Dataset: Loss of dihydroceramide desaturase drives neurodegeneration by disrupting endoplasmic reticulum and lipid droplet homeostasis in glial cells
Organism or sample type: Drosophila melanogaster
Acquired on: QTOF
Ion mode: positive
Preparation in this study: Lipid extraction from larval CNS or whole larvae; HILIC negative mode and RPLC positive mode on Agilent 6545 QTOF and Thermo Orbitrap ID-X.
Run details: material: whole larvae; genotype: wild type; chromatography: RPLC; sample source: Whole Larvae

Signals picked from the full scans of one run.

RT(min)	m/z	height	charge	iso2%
15.91	1120.310	2.6e4	2	-
15.94	754.538	5.4e5	1	11
15.94	770.510	6.6e4	1	-
15.95	822.523	2.8e4	1	12
15.95	790.607	1.5e4	-	-
15.97	102.177	1.7e5	-	-
15.97	507.402	3.5e4	1	7
15.97	467.410	1.2e4	1	7
15.98	502.447	3.2e4	1	6
15.98	767.545	1.6e4	2	-
16.00	1490.115	1.2e4	1	45
16.01	577.519	1.1e4	1	11
16.05	758.573	1.0e7	1	15
16.05	1516.133	1.1e5	1	42
16.05	1538.615	1.7e4	2	-
16.07	1538.113	2.9e4	1	51
16.07	769.560	1.9e4	2	-
16.08	720.554	3.1e4	1	-
16.09	1159.333	2.3e4	2	-
16.09	1160.838	1.2e4	-	-
16.10	781.054	3.0e4	-	-
16.11	848.539	2.1e4	-	-
16.11	770.565	1.3e4	-	-
16.18	661.528	6.0e4	1	10
16.18	762.529	1.6e4	1	-
16.21	796.526	5.9e4	1	18
16.21	816.623	1.4e4	1	18
16.22	780.553	5.1e5	1	11
16.23	102.177	1.6e5	-	-
16.24	768.552	1.8e4	-	-
16.25	533.418	7.9e4	1	7
16.25	549.392	1.6e4	1	13
16.26	493.425	2.5e4	1	9
16.26	283.227	1.3e4	1	-
16.27	528.463	1.3e5	1	6
16.27	712.489	6.3e4	1	10
16.27	285.243	1.7e4	1	-
16.27	651.567	1.6e4	1	-
16.28	746.571	2.1e5	1	10
16.28	791.627	1.1e4	1	15
16.28	1380.005	1.1e4	1	40
16.29	690.508	8.9e5	1	9
16.30	1474.084	1.9e4	1	42
16.30	549.488	1.9e4	1	9
16.32	784.588	8.2e6	1	13
16.33	788.547	1.9e5	1	11
16.33	1568.162	3.7e4	1	46
16.33	766.559	1.4e4	1	-
16.34	577.519	1.9e4	1	10
16.35	810.526	1.6e4	1	14
16.36	842.638	1.5e4	1	18
16.37	807.070	1.3e4	-	-
16.37	806.569	3.4e5	1	12
16.37	822.541	4.1e4	1	19
16.38	638.608	1.6e4	1	12
16.41	532.470	2.2e4	-	-
16.42	492.478	1.4e4	-	-
16.42	510.488	3.0e4	1	9
16.45	716.524	1.5e6	1	10
16.45	738.505	1.4e5	1	11
16.45	554.478	5.2e4	1	8
16.45	1432.038	2.5e4	1	40
16.45	575.503	2.2e4	1	-
16.45	817.643	1.7e4	1	16
16.45	722.554	1.3e4	1	12
16.46	493.426	6.7e4	1	8
16.46	511.436	2.0e4	1	-
16.47	528.464	3.3e5	1	6
16.47	285.243	9.7e4	1	3
16.47	283.227	2.1e4	1	-
16.49	533.419	3.6e5	1	6
16.49	549.392	5.5e4	1	14
16.49	1043.847	3.8e4	1	24
16.49	534.484	1.2e4	1	10
16.50	746.571	2.3e5	1	10
16.52	768.551	2.2e4	1	15
16.56	754.478	1.2e4	1	-
16.57	760.486	1.8e4	1	12
16.63	521.418	3.3e4	1	8
16.64	559.433	6.1e4	1	9
16.64	575.407	2.1e4	1	16
16.66	794.567	2.5e4	1	-
16.67	772.586	1.4e5	1	11
16.67	544.457	1.1e4	1	10
16.70	742.540	6.8e5	1	10
16.71	764.522	1.4e5	1	10
16.71	780.494	1.6e4	1	19
16.71	843.658	1.3e4	1	15
16.72	786.502	1.9e4	1	15
16.89	601.423	1.1e4	1	-
16.89	704.522	1.1e4	1	13
16.90	585.449	1.9e4	1	11
16.91	547.433	1.1e4	1	-
16.92	544.457	1.4e4	1	10
16.92	549.413	1.4e4	1	9
17.02	550.629	9.5e4	1	8
17.04	730.538	1.2e4	1	-
17.07	867.544	1.5e4	1	-
17.08	760.586	3.7e6	1	11
17.08	782.569	3.9e5	1	12
17.08	798.541	5.6e4	1	19
17.08	850.554	3.7e4	1	13
17.08	783.070	3.2e4	1	-
17.08	1162.357	1.1e4	2	-
17.09	771.577	1.1e4	2	-
17.10	818.638	1.8e4	-	-
17.15	558.486	1.8e4	1	9
17.15	518.493	2.8e4	1	10
17.17	795.575	1.1e4	2	-
17.20	876.570	3.1e4	-	-
17.21	824.557	5.0e4	1	18
17.21	809.085	2.2e4	-	-
17.22	786.602	2.7e6	1	12
17.22	893.559	1.2e4	1	-
17.23	808.584	3.7e5	1	12
17.23	877.573	1.6e4	1	-
17.25	844.653	1.7e4	1	18
17.26	530.478	2.5e4	1	6
17.28	535.434	8.6e4	1	6
17.28	551.407	2.4e4	1	14
17.39	666.640	2.7e4	1	12
17.40	577.423	3.9e4	1	15
17.41	561.450	1.6e5	1	7
17.43	556.494	9.7e4	1	7
17.43	521.456	1.4e4	1	8
17.45	718.540	8.6e5	1	10
17.45	774.601	5.6e4	1	14
17.45	812.616	1.1e4	1	22
17.45	1436.068	1.1e4	1	44
17.45	740.521	1.5e5	1	10
17.45	819.658	1.8e4	1	15
17.45	577.519	1.3e4	1	11
17.46	756.494	1.7e4	1	20
17.47	689.559	3.1e4	1	9
17.47	762.502	1.8e4	1	-
17.56	587.465	1.3e5	1	7
17.56	603.439	3.8e4	1	16
17.57	582.510	1.2e5	1	8
17.57	782.510	1.2e4	1	24
17.57	547.472	1.1e4	1	-
17.58	744.555	6.6e5	1	11
17.58	766.537	1.2e5	1	11
17.58	311.258	1.6e4	1	-
17.58	845.674	1.3e4	1	18
17.59	788.518	1.9e4	-	-
17.63	602.512	1.1e4	-	-
17.70	639.640	1.8e4	1	-
17.70	520.509	1.8e4	1	9
17.70	576.475	1.2e4	1	14
17.71	560.502	7.5e4	1	-
17.71	538.520	4.3e4	1	10
17.72	625.624	1.2e4	1	11
17.79	613.481	5.1e4	1	9
17.80	608.525	2.5e4	1	11
17.80	629.454	2.4e4	1	17
18.09	638.656	1.3e4	1	-
18.10	572.488	1.1e4	1	-
18.17	788.616	2.5e4	1	13
18.23	598.504	1.1e4	1	15
18.35	586.517	1.3e4	1	11
18.49	721.507	3.4e4	1	-
18.50	701.410	3.4e4	1	15
18.50	746.569	2.3e4	1	12
18.51	764.575	1.0e6	1	13
18.51	663.455	2.3e5	1	10
18.51	685.436	8.3e4	1	11
18.51	736.543	4.7e4	1	13
18.52	750.560	4.3e5	1	13
18.52	680.480	6.1e4	1	11
18.52	707.491	3.4e4	1	12
18.52	584.525	3.4e4	1	9
18.53	589.480	6.7e4	1	9
18.54	605.454	1.9e4	-	-
18.64	615.496	4.3e4	1	10
18.64	610.541	2.4e4	1	12
18.65	631.470	1.8e4	1	16
18.83	641.511	1.1e4	1	15
18.85	588.533	2.4e4	1	-
18.85	566.550	1.3e4	1	14
19.17	666.687	1.8e4	1	12
19.17	565.567	1.4e4	1	9
19.24	626.536	1.4e4	1	13
19.49	617.512	3.4e4	1	9
19.49	612.556	1.5e4	1	13
19.49	633.485	1.4e4	1	20
20.77	682.598	1.2e4	1	13
20.77	687.554	1.1e4	1	14
20.95	647.459	2.9e4	1	11
21.24	684.614	2.4e4	1	12
21.24	689.569	2.0e4	1	11
21.30	711.632	1.4e4	1	6
21.31	715.585	2.1e4	-	-
21.31	731.559	1.1e4	1	-
21.45	710.629	2.7e4	-	-
21.45	716.588	1.1e4	1	-
21.49	737.648	1.4e4	1	-
21.50	741.600	2.2e4	1	13
21.51	736.645	2.7e4	-	-
21.55	762.660	1.3e4	1	-
21.55	767.615	1.1e4	1	16
21.84	733.574	1.6e4	1	17
21.85	712.645	6.5e4	1	12
21.85	717.600	4.3e4	1	12
21.85	796.738	1.9e4	1	15
21.85	782.723	1.2e4	1	17
21.89	759.590	2.1e4	1	21
21.89	738.661	1.0e5	1	13
21.89	743.616	6.1e4	1	13
21.89	822.754	2.8e4	1	18
21.89	808.738	1.9e4	1	17
21.94	764.677	7.1e4	1	16
21.94	848.770	1.8e4	1	19
21.94	785.605	1.6e4	1	23
21.94	769.632	4.3e4	1	15
21.94	834.754	1.2e4	1	19
21.99	795.647	1.4e4	1	19
22.00	790.692	2.0e4	1	-
22.38	745.632	4.6e4	1	14
22.38	761.605	1.3e4	1	19
22.39	740.677	1.1e5	1	13
22.39	824.770	3.3e4	1	16
22.39	810.754	2.1e4	1	16
22.40	787.621	2.3e4	1	22
22.41	771.648	9.2e4	1	13
22.41	850.786	7.4e4	1	15
22.42	766.693	3.0e5	1	13
22.42	836.770	4.5e4	1	18
22.42	822.754	1.5e4	1	-
22.44	792.709	2.6e5	1	15
22.44	797.664	8.4e4	1	15
22.44	862.786	3.5e4	1	17
22.45	876.802	5.7e4	1	18
22.45	813.637	2.1e4	1	22
22.45	848.770	1.2e4	1	-
22.47	818.724	8.6e4	1	23
22.47	888.801	1.3e4	1	22
22.48	902.817	2.2e4	1	20
22.49	823.679	4.1e4	1	15
22.49	839.652	1.2e4	1	28
22.54	844.738	1.2e4	1	-
22.82	773.663	1.6e4	1	15
22.84	799.679	9.7e4	1	14
22.84	768.708	6.4e4	1	13
22.84	815.652	2.0e4	1	23
22.84	852.800	2.0e4	1	15
22.84	838.784	1.2e4	1	19
22.85	864.802	6.9e4	1	17
22.85	850.785	2.1e4	1	-
22.86	794.725	4.6e5	1	15
22.86	878.818	1.1e5	1	17
22.86	836.766	1.2e4	1	-
22.87	820.741	4.1e5	1	18
22.87	876.801	1.7e4	1	-
22.88	825.695	8.3e4	1	16
22.88	904.833	8.1e4	1	19
22.88	890.817	4.8e4	1	20
22.89	841.668	1.9e4	1	22
22.90	846.755	9.0e4	1	26
22.91	930.848	1.8e4	1	22
22.91	916.832	1.2e4	1	-
22.92	851.710	2.6e4	1	18
22.97	872.770	1.7e4	1	26
23.01	808.738	1.1e4	-	-
23.21	827.711	9.0e4	1	16
23.21	843.683	1.8e4	1	25
23.22	906.849	1.2e5	1	19
23.22	892.833	7.0e4	1	20
23.22	796.739	2.7e4	1	16
23.22	878.817	2.2e4	1	-
23.22	864.797	1.2e4	1	-
23.23	822.756	5.6e5	1	15
23.23	880.829	1.2e4	1	14
23.24	848.772	3.8e5	1	19
23.24	932.864	6.8e4	1	19
23.24	918.848	4.1e4	1	19
23.25	853.726	5.9e4	1	16
23.25	904.832	1.5e4	1	-
23.25	869.699	1.3e4	1	26
23.27	874.786	4.3e4	1	34
23.29	879.741	1.1e4	1	24
23.35	836.769	1.3e4	1	-
23.54	906.848	1.2e4	1	-
23.55	850.787	2.8e5	1	16
23.55	934.880	5.9e4	1	19
23.55	855.741	4.2e4	1	16
23.55	920.864	3.8e4	1	21
23.55	824.770	2.7e4	1	17
23.55	876.802	1.0e5	1	23
23.56	960.895	2.3e4	1	21
23.56	881.757	1.8e4	1	20
23.56	946.879	1.3e4	1	-
23.57	902.817	2.6e4	1	33
23.82	878.817	3.7e4	1	23
23.82	962.910	1.2e4	1	25
23.83	852.801	1.9e4	1	17
23.84	904.832	1.4e4	1	33
24.08	880.832	1.5e4	1	20
24.29	908.864	1.6e4	1	20
